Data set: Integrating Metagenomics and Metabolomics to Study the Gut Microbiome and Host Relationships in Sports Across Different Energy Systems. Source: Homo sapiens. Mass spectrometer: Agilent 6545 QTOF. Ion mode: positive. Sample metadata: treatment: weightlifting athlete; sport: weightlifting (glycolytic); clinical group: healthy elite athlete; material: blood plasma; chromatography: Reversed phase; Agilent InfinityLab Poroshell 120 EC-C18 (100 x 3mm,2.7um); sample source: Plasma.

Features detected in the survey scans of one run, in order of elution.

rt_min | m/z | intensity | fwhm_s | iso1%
10.90 | 1050.655 | 2.8e3 | 5 | -
10.90 | 865.342 | 2.8e3 | 4 | -
10.90 | 546.796 | 2.8e3 | 4 | -
10.90 | 642.247 | 2.7e3 | 5 | -
10.90 | 687.246 | 2.6e3 | 6 | 51
10.90 | 640.287 | 2.5e3 | 4 | -
10.90 | 603.263 | 2.3e3 | 6 | -
10.90 | 677.215 | 2.2e3 | 5 | -
10.90 | 588.315 | 2.1e3 | 4 | -
10.90 | 585.253 | 2.0e3 | 5 | -
10.90 | 622.265 | 1.9e3 | 5 | -
10.90 | 625.246 | 1.7e3 | 4 | 45
10.90 | 612.232 | 1.7e3 | 5 | -
10.90 | 386.327 | 1.4e3 | 6 | -
10.90 | 627.297 | 1.4e3 | 4 | -
10.90 | 165.054 | 1.3e3 | 10 | -
10.91 | 536.283 | 3.2e3 | 4 | -
10.91 | 258.110 | 2.5e3 | 4 | -
10.91 | 621.301 | 1.8e3 | 5 | -
10.91 | 135.117 | 1.6e3 | 6 | -
10.93 | 85.944 | 1.7e3 | 48 | -
10.93 | 786.651 | 1.4e3 | 10 | 65
10.93 | 480.345 | 1.3e3 | 6 | -
10.93 | 606.297 | 1.3e3 | 5 | -
10.95 | 582.296 | 6.7e3 | 4 | 37
10.95 | 586.309 | 4.4e3 | 3 | -
10.95 | 590.320 | 4.3e3 | 4 | 34
10.95 | 643.257 | 4.2e3 | 5 | 38
10.95 | 633.228 | 3.5e3 | 4 | -
10.95 | 1087.670 | 3.1e3 | 4 | -
10.95 | 780.554 | 2.8e3 | 10 | -
10.95 | 166.063 | 2.0e3 | 4 | -
10.95 | 598.259 | 1.7e3 | 4 | -
10.95 | 666.247 | 1.4e3 | 4 | -
10.95 | 701.219 | 1.3e3 | 4 | -
10.96 | 135.044 | 4.7e3 | 90 | -
10.96 | 184.099 | 4.3e3 | 4 | -
10.96 | 682.290 | 1.8e3 | 4 | -
10.96 | 711.242 | 1.6e3 | 4 | -
10.96 | 140.068 | 1.6e3 | 14 | -
10.98 | 369.353 | 1.5e3 | 10 | -
11.01 | 494.325 | 7.0e3 | 6 | 25
11.03 | 293.175 | 5.5e3 | 4 | -
11.03 | 219.175 | 2.0e3 | 5 | -
11.05 | 279.233 | 1.4e3 | 20 | -
11.06 | 500.275 | 6.4e3 | 4 | -
11.06 | 385.274 | 3.6e3 | 4 | -
11.06 | 548.275 | 3.5e3 | 4 | -
11.06 | 306.280 | 2.3e3 | 4 | -
11.06 | 516.245 | 1.5e3 | 4 | -
11.06 | 508.281 | 1.4e3 | 5 | -
11.06 | 263.237 | 1.3e3 | 16 | -
11.08 | 508.342 | 4.4e3 | 4 | 36
11.08 | 460.284 | 3.8e3 | 4 | -
11.08 | 804.552 | 3.8e3 | 5 | 44
11.08 | 1003.580 | 2.9e3 | 4 | 59
11.08 | 302.216 | 2.4e3 | 4 | -
11.08 | 781.557 | 1.5e3 | 4 | -
11.08 | 762.593 | 1.4e3 | 16 | -
11.10 | 524.276 | 6.7e3 | 3 | -
11.10 | 484.283 | 2.9e3 | 4 | -
11.10 | 330.279 | 2.0e3 | 4 | -
11.10 | 256.300 | 1.8e3 | 8 | -
11.10 | 760.634 | 1.4e3 | 11 | -
11.11 | 817.956 | 3.1e3 | 5 | -
11.11 | 591.324 | 2.9e3 | 4 | -
11.11 | 1045.624 | 2.2e3 | 5 | -
11.11 | 603.260 | 1.5e3 | 8 | -
11.11 | 887.326 | 1.3e3 | 7 | -
11.13 | 546.797 | 9.0e3 | 5 | -
11.13 | 806.463 | 8.7e3 | 4 | -
11.13 | 548.300 | 8.6e3 | 5 | 49
11.13 | 258.111 | 7.9e3 | 6 | -
11.13 | 539.314 | 7.2e3 | 5 | 63
11.13 | 574.260 | 6.3e3 | 6 | 40
11.13 | 281.296 | 5.9e3 | 5 | -
11.13 | 865.342 | 5.5e3 | 6 | 39
11.13 | 790.989 | 5.4e3 | 4 | 93
11.13 | 531.325 | 5.0e3 | 5 | 76
11.13 | 1083.639 | 4.9e3 | 6 | 70
11.13 | 798.980 | 4.8e3 | 4 | -
11.13 | 549.299 | 4.8e3 | 4 | 40
11.13 | 483.249 | 4.7e3 | 7 | 35
11.13 | 1069.632 | 3.7e3 | 4 | 70
11.13 | 637.419 | 3.6e3 | 6 | 34
11.13 | 604.292 | 3.4e3 | 5 | -
11.13 | 240.100 | 3.3e3 | 4 | -
11.13 | 1062.156 | 2.9e3 | 3 | -
11.13 | 591.262 | 2.5e3 | 6 | -
11.14 | 125.000 | 8.4e3 | 6 | -
11.14 | 623.440 | 7.4e3 | 4 | -
11.14 | 615.264 | 3.3e3 | 6 | -
11.14 | 166.063 | 3.0e3 | 5 | -
11.14 | 1093.135 | 2.5e3 | 4 | -
11.14 | 810.975 | 2.3e3 | 4 | -
11.14 | 578.257 | 2.1e3 | 6 | -
11.16 | 1090.129 | 8.6e3 | 5 | 130
11.16 | 1074.656 | 8.4e3 | 5 | 127
11.16 | 803.986 | 7.1e3 | 4 | 66
11.16 | 558.797 | 6.8e3 | 4 | 47
11.16 | 818.963 | 6.4e3 | 5 | 90
11.16 | 526.331 | 5.7e3 | 6 | 37
11.16 | 818.462 | 3.7e3 | 5 | -
11.16 | 551.314 | 3.5e3 | 4 | 45
11.16 | 830.463 | 3.2e3 | 5 | 153
11.16 | 802.990 | 2.7e3 | 4 | 111
11.16 | 312.030 | 2.3e3 | 5 | -
11.16 | 814.990 | 2.2e3 | 5 | 67
11.16 | 602.258 | 1.9e3 | 6 | -
11.16 | 622.264 | 1.8e3 | 6 | -
11.16 | 1083.149 | 1.6e3 | 4 | -
11.16 | 832.966 | 1.5e3 | 4 | 77
11.16 | 572.296 | 1.4e3 | 5 | -
11.18 | 643.257 | 6.6e3 | 5 | 38
11.18 | 586.310 | 5.6e3 | 5 | 37
11.18 | 815.987 | 5.2e3 | 4 | 67
11.18 | 598.261 | 3.4e3 | 4 | 33
11.18 | 507.249 | 2.6e3 | 4 | -
11.18 | 570.796 | 2.6e3 | 4 | -
11.18 | 628.293 | 1.7e3 | 4 | -
11.18 | 889.341 | 1.7e3 | 5 | -
11.18 | 829.451 | 1.3e3 | 4 | -
11.19 | 633.228 | 4.0e3 | 4 | -
11.19 | 658.292 | 3.5e3 | 4 | -
11.19 | 609.229 | 3.4e3 | 5 | -
11.19 | 682.291 | 3.3e3 | 4 | -
11.19 | 687.244 | 2.6e3 | 9 | 51
11.19 | 609.251 | 2.4e3 | 4 | -
11.19 | 630.296 | 2.0e3 | 6 | -
11.19 | 642.248 | 1.8e3 | 12 | -
11.19 | 701.215 | 1.8e3 | 3 | -
11.19 | 654.297 | 1.7e3 | 4 | -
11.19 | 759.625 | 1.7e3 | 17 | -
11.19 | 526.353 | 1.4e3 | 7 | -
11.19 | 640.286 | 1.3e3 | 8 | -
11.21 | 677.217 | 2.0e3 | 5 | -
11.21 | 667.186 | 1.8e3 | 3 | -
11.23 | 496.340 | 4.2e3 | 5 | -
11.23 | 528.310 | 1.4e3 | 4 | -
11.24 | 149.023 | 3.3e3 | 6 | 19
11.24 | 118.943 | 1.3e3 | 7 | -
11.26 | 448.343 | 8.2e3 | 4 | 28
11.26 | 224.128 | 4.0e3 | 29 | -
11.26 | 133.101 | 4.0e3 | 5 | -
11.26 | 281.051 | 1.9e3 | 4 | -
11.28 | 315.196 | 6.2e3 | 5 | 19
11.28 | 242.285 | 4.4e3 | 5 | -
11.28 | 90.948 | 3.4e3 | 12 | -
11.28 | 77.941 | 2.5e3 | 11 | -
11.28 | 468.346 | 2.3e3 | 4 | -
11.28 | 337.178 | 2.2e3 | 4 | -
11.28 | 189.092 | 2.1e3 | 4 | -
11.28 | 105.070 | 1.8e3 | 8 | -
11.29 | 478.293 | 2.9e3 | 5 | 44
11.31 | 454.294 | 9.1e3 | 4 | 30
11.31 | 105.935 | 2.6e3 | 27 | -
11.33 | 158.191 | 1.8e3 | 5 | -
11.33 | 135.117 | 1.4e3 | 5 | -
11.34 | 530.320 | 1.3e3 | 9 | -
11.38 | 522.797 | 7.2e3 | 4 | 40
11.38 | 538.309 | 7.1e3 | 6 | 36
11.38 | 618.248 | 3.0e3 | 7 | -
11.38 | 613.419 | 2.8e3 | 4 | -
11.38 | 805.318 | 2.5e3 | 6 | -
11.38 | 786.653 | 1.8e3 | 15 | -
11.38 | 515.814 | 1.7e3 | 4 | -
11.38 | 823.331 | 1.7e3 | 4 | -
11.38 | 399.358 | 1.6e3 | 4 | -
11.38 | 558.296 | 1.4e3 | 6 | -
11.39 | 1018.633 | 9.1e3 | 4 | -
11.39 | 1080.563 | 9.1e3 | 4 | 70
11.39 | 1019.133 | 5.4e3 | 4 | -
11.39 | 459.249 | 5.3e3 | 6 | 32
11.39 | 770.465 | 5.1e3 | 4 | -
11.39 | 754.990 | 5.1e3 | 4 | -
11.39 | 1074.596 | 4.7e3 | 4 | 74
11.39 | 1035.638 | 4.6e3 | 4 | 59
11.39 | 166.063 | 4.4e3 | 4 | -
11.39 | 1017.638 | 4.3e3 | 4 | -
11.39 | 598.266 | 4.1e3 | 6 | 52
11.39 | 258.110 | 3.7e3 | 4 | -
11.39 | 524.299 | 3.5e3 | 4 | 82
11.39 | 841.342 | 3.5e3 | 6 | -
11.39 | 240.100 | 3.3e3 | 6 | -
11.39 | 580.292 | 3.3e3 | 6 | 39
11.39 | 564.315 | 3.2e3 | 6 | 45
11.39 | 804.480 | 2.6e3 | 4 | -
11.39 | 591.263 | 2.3e3 | 6 | -
11.39 | 185.103 | 2.1e3 | 4 | -
11.39 | 578.257 | 2.0e3 | 5 | -
11.39 | 482.283 | 1.5e3 | 5 | -
11.39 | 783.337 | 1.5e3 | 4 | -
11.39 | 1033.641 | 1.4e3 | 5 | -
11.39 | 586.308 | 1.4e3 | 5 | -
11.39 | 533.788 | 1.4e3 | 4 | -
11.39 | 552.263 | 1.4e3 | 4 | -
11.39 | 1090.597 | 1.4e3 | 4 | -
11.39 | 277.217 | 1.3e3 | 9 | -
11.39 | 830.497 | 1.3e3 | 5 | -
11.41 | 585.229 | 5.4e3 | 7 | 40
11.41 | 579.261 | 3.3e3 | 5 | 49
11.41 | 606.298 | 2.8e3 | 6 | 35
11.41 | 663.245 | 2.6e3 | 7 | 41
11.41 | 653.217 | 2.3e3 | 7 | -
11.41 | 567.306 | 1.6e3 | 6 | -
11.41 | 861.428 | 1.5e3 | 4 | 80
11.41 | 830.562 | 1.5e3 | 6 | -
11.41 | 634.223 | 1.5e3 | 5 | -
11.43 | 804.553 | 4.7e3 | 19 | -
11.43 | 780.553 | 3.9e3 | 28 | -
11.43 | 806.569 | 3.0e3 | 16 | -
11.43 | 634.291 | 2.6e3 | 7 | -
11.43 | 643.186 | 1.5e3 | 7 | -
11.44 | 568.338 | 7.8e3 | 5 | 32
11.44 | 506.362 | 3.7e3 | 4 | 35
11.44 | 645.274 | 2.3e3 | 4 | -
11.44 | 327.079 | 2.1e3 | 4 | -
11.44 | 437.374 | 1.9e3 | 4 | -
11.44 | 372.311 | 1.5e3 | 5 | -
11.47 | 346.010 | 1.6e3 | 10 | -
11.49 | 592.337 | 4.9e3 | 4 | 38
11.49 | 605.309 | 2.9e3 | 5 | 31
11.49 | 258.280 | 1.4e3 | 9 | -
11.51 | 338.342 | 4.1e3 | 15 | 32
11.52 | 75.946 | 6.7e3 | 28 | -
11.52 | 179.143 | 1.8e3 | 7 | -
11.52 | 239.164 | 1.8e3 | 4 | -
11.52 | 504.345 | 1.3e3 | 4 | -
11.54 | 119.087 | 2.5e3 | 9 | -
11.54 | 209.154 | 1.5e3 | 7 | -
11.54 | 339.290 | 1.4e3 | 5 | -
11.54 | 279.094 | 1.3e3 | 15 | -
11.56 | 121.072 | 1.3e3 | 75 | -
11.57 | 211.133 | 7.6e3 | 4 | -
11.57 | 155.071 | 2.1e3 | 4 | -
11.57 | 230.248 | 1.5e3 | 3 | -
11.59 | 476.276 | 5.1e3 | 4 | -
11.59 | 135.044 | 4.4e3 | 29 | -
11.59 | 191.086 | 4.1e3 | 4 | -
11.59 | 436.283 | 3.3e3 | 4 | 28
11.59 | 77.941 | 3.3e3 | 16 | -
11.59 | 282.280 | 2.2e3 | 4 | -
11.59 | 67.998 | 1.3e3 | 15 | -
11.61 | 363.289 | 1.4e3 | 6 | -
11.61 | 279.232 | 1.4e3 | 20 | -
11.62 | 249.185 | 7.1e3 | 4 | -
11.62 | 585.230 | 4.6e3 | 3 | -
11.62 | 193.123 | 1.9e3 | 6 | -
11.64 | 1046.592 | 5.7e3 | 7 | -
11.64 | 841.342 | 5.0e3 | 9 | -
11.64 | 1029.119 | 2.3e3 | 5 | -
11.64 | 599.267 | 2.1e3 | 8 | -
11.64 | 949.627 | 1.9e3 | 4 | -
11.64 | 770.511 | 1.6e3 | 8 | -
11.64 | 1085.571 | 1.4e3 | 6 | -
11.66 | 1017.638 | 7.6e3 | 7 | -
11.66 | 762.979 | 7.6e3 | 5 | 75
11.66 | 507.325 | 6.5e3 | 7 | 65
11.66 | 508.322 | 5.3e3 | 4 | 49
11.66 | 166.063 | 4.1e3 | 4 | -
11.66 | 312.030 | 3.0e3 | 5 | -
11.66 | 580.293 | 2.9e3 | 9 | -
11.66 | 591.264 | 2.8e3 | 7 | -
11.66 | 1042.590 | 2.0e3 | 7 | -
11.66 | 256.004 | 1.9e3 | 4 | -
11.66 | 237.993 | 1.8e3 | 6 | -
11.66 | 756.037 | 1.5e3 | 6 | -
11.66 | 479.374 | 1.3e3 | 4 | -
11.66 | 311.033 | 1.3e3 | 4 | -
11.67 | 599.441 | 8.7e3 | 6 | 33
11.67 | 754.991 | 5.6e3 | 7 | 90
11.67 | 1010.645 | 5.6e3 | 5 | 94
11.67 | 1091.598 | 3.8e3 | 6 | 74
11.67 | 314.030 | 3.8e3 | 5 | -
11.67 | 567.262 | 2.9e3 | 7 | 47
11.67 | 240.100 | 2.8e3 | 5 | -
11.67 | 550.260 | 2.4e3 | 7 | 48
11.67 | 796.974 | 2.3e3 | 4 | 79
11.67 | 548.306 | 2.1e3 | 4 | -
11.67 | 148.532 | 1.6e3 | 8 | -
11.67 | 497.142 | 1.4e3 | 7 | -
11.69 | 1063.672 | 6.7e3 | 5 | 62
11.69 | 1043.138 | 6.4e3 | 5 | 132
11.69 | 1091.704 | 4.8e3 | 4 | -
11.69 | 1047.596 | 4.0e3 | 6 | 63
11.69 | 552.261 | 4.0e3 | 7 | 54
11.69 | 613.420 | 3.4e3 | 7 | -
11.69 | 600.264 | 2.9e3 | 9 | -
11.69 | 795.470 | 2.7e3 | 4 | 76
11.69 | 1079.644 | 1.9e3 | 4 | -
11.69 | 549.310 | 1.6e3 | 4 | -
11.69 | 1031.126 | 1.6e3 | 5 | -
11.69 | 1047.637 | 1.5e3 | 5 | -
11.69 | 748.541 | 1.4e3 | 9 | -
11.69 | 283.263 | 1.4e3 | 7 | -
11.71 | 568.338 | 8.0e3 | 9 | 26
11.71 | 104.127 | 6.7e3 | 8 | -
11.71 | 1035.640 | 5.8e3 | 7 | 51
11.71 | 508.338 | 4.8e3 | 5 | -
11.71 | 1027.665 | 4.4e3 | 5 | 129
11.71 | 1074.596 | 4.3e3 | 7 | 66
11.71 | 450.359 | 3.7e3 | 4 | -
11.71 | 480.336 | 3.2e3 | 10 | -
11.71 | 1094.603 | 3.0e3 | 6 | 72
11.71 | 564.316 | 2.6e3 | 9 | 58
11.71 | 1066.650 | 2.5e3 | 5 | -
11.71 | 781.956 | 2.4e3 | 6 | 66
11.71 | 780.992 | 2.4e3 | 6 | 88
11.71 | 842.347 | 2.1e3 | 8 | -
11.71 | 765.985 | 1.9e3 | 7 | 93
11.71 | 548.405 | 1.8e3 | 6 | -
11.71 | 1039.666 | 1.7e3 | 7 | -
11.71 | 783.457 | 1.7e3 | 7 | -
11.71 | 578.255 | 1.5e3 | 10 | -
11.71 | 781.454 | 1.5e3 | 7 | -
11.71 | 783.336 | 1.4e3 | 8 | -
11.72 | 1080.562 | 8.9e3 | 5 | 61
11.72 | 402.357 | 8.7e3 | 8 | 25
11.72 | 1017.688 | 6.7e3 | 9 | -
11.72 | 459.249 | 5.4e3 | 9 | 31
11.72 | 598.266 | 4.5e3 | 9 | -
11.72 | 975.641 | 2.7e3 | 4 | -
11.72 | 539.313 | 2.5e3 | 10 | -
11.72 | 540.307 | 2.4e3 | 10 | -
11.72 | 805.320 | 1.9e3 | 4 | -
11.72 | 584.313 | 1.9e3 | 9 | 49
11.72 | 830.499 | 1.7e3 | 5 | -
11.72 | 616.286 | 1.6e3 | 5 | -
11.72 | 863.324 | 1.6e3 | 9 | -
11.74 | 585.229 | 5.4e3 | 6 | 31
11.74 | 606.300 | 3.6e3 | 6 | -
11.74 | 618.248 | 3.5e3 | 6 | 51
11.74 | 663.246 | 3.4e3 | 4 | 39
11.74 | 579.263 | 2.5e3 | 6 | 29
11.74 | 341.269 | 2.4e3 | 5 | -
11.74 | 588.232 | 1.5e3 | 4 | -
11.76 | 634.293 | 3.8e3 | 5 | 50
11.76 | 653.216 | 2.6e3 | 6 | -
11.76 | 643.186 | 2.2e3 | 5 | -
11.77 | 704.516 | 1.8e3 | 10 | -
11.79 | 564.325 | 4.6e3 | 4 | 24
11.79 | 504.346 | 4.5e3 | 5 | -
11.79 | 605.279 | 3.1e3 | 4 | -
11.79 | 534.354 | 2.1e3 | 5 | -
11.79 | 286.311 | 1.9e3 | 6 | -
11.79 | 1096.610 | 1.7e3 | 11 | -
11.79 | 679.230 | 1.6e3 | 4 | -
11.79 | 1070.597 | 1.6e3 | 11 | -
11.79 | 222.113 | 1.5e3 | 29 | -
11.80 | 1043.706 | 8.5e3 | 4 | -
11.80 | 184.099 | 7.5e3 | 4 | -
11.80 | 621.274 | 6.6e3 | 5 | 61
11.80 | 611.245 | 3.8e3 | 5 | 49
11.80 | 644.263 | 3.7e3 | 5 | 49
11.80 | 1067.666 | 3.0e3 | 4 | -
11.80 | 624.282 | 2.9e3 | 6 | -
11.80 | 660.307 | 2.4e3 | 5 | -
11.80 | 485.264 | 2.3e3 | 4 | -
11.80 | 660.491 | 2.0e3 | 7 | 41
11.80 | 590.332 | 2.0e3 | 4 | -
11.80 | 604.271 | 2.0e3 | 5 | -
11.80 | 689.262 | 1.8e3 | 4 | -
11.80 | 632.313 | 1.7e3 | 5 | -
11.80 | 867.363 | 1.6e3 | 5 | -
11.80 | 109.101 | 1.5e3 | 14 | -
11.80 | 660.240 | 1.5e3 | 5 | -
11.80 | 165.055 | 1.5e3 | 12 | -
11.80 | 831.335 | 1.3e3 | 4 | -
11.80 | 133.086 | 1.3e3 | 6 | -
11.82 | 240.269 | 4.2e3 | 6 | 26
11.82 | 78.997 | 2.6e3 | 19 | -
11.82 | 616.463 | 2.5e3 | 12 | 43
11.82 | 346.009 | 1.4e3 | 20 | -
11.82 | 195.122 | 1.4e3 | 14 | -
11.82 | 70.942 | 1.3e3 | 12 | -
11.84 | 316.285 | 2.3e3 | 5 | -
11.84 | 572.437 | 2.2e3 | 11 | -
11.84 | 85.942 | 1.6e3 | 13 | -
11.85 | 528.412 | 4.0e3 | 6 | 22
11.87 | 135.044 | 7.1e3 | 9 | 16
11.87 | 161.097 | 3.4e3 | 6 | -
11.87 | 498.320 | 2.6e3 | 4 | -
11.87 | 592.338 | 2.5e3 | 4 | -
11.89 | 335.280 | 2.1e3 | 5 | -
11.89 | 484.385 | 2.1e3 | 7 | 47
11.89 | 440.358 | 1.9e3 | 8 | -
11.89 | 379.306 | 1.5e3 | 10 | -
11.89 | 103.955 | 1.5e3 | 6 | -
11.90 | 581.309 | 5.1e3 | 6 | 39
11.90 | 67.998 | 1.4e3 | 19 | -
11.90 | 149.060 | 1.4e3 | 14 | -
11.92 | 372.348 | 4.6e3 | 5 | 29
11.92 | 644.458 | 1.5e3 | 21 | -
11.92 | 283.263 | 1.4e3 | 10 | -
11.94 | 338.342 | 5.6e3 | 15 | -
11.95 | 440.313 | 3.1e3 | 5 | -
11.95 | 447.347 | 3.0e3 | 8 | 39
11.95 | 219.175 | 2.3e3 | 6 | -
11.95 | 429.378 | 1.9e3 | 5 | -
11.95 | 102.947 | 1.5e3 | 13 | -
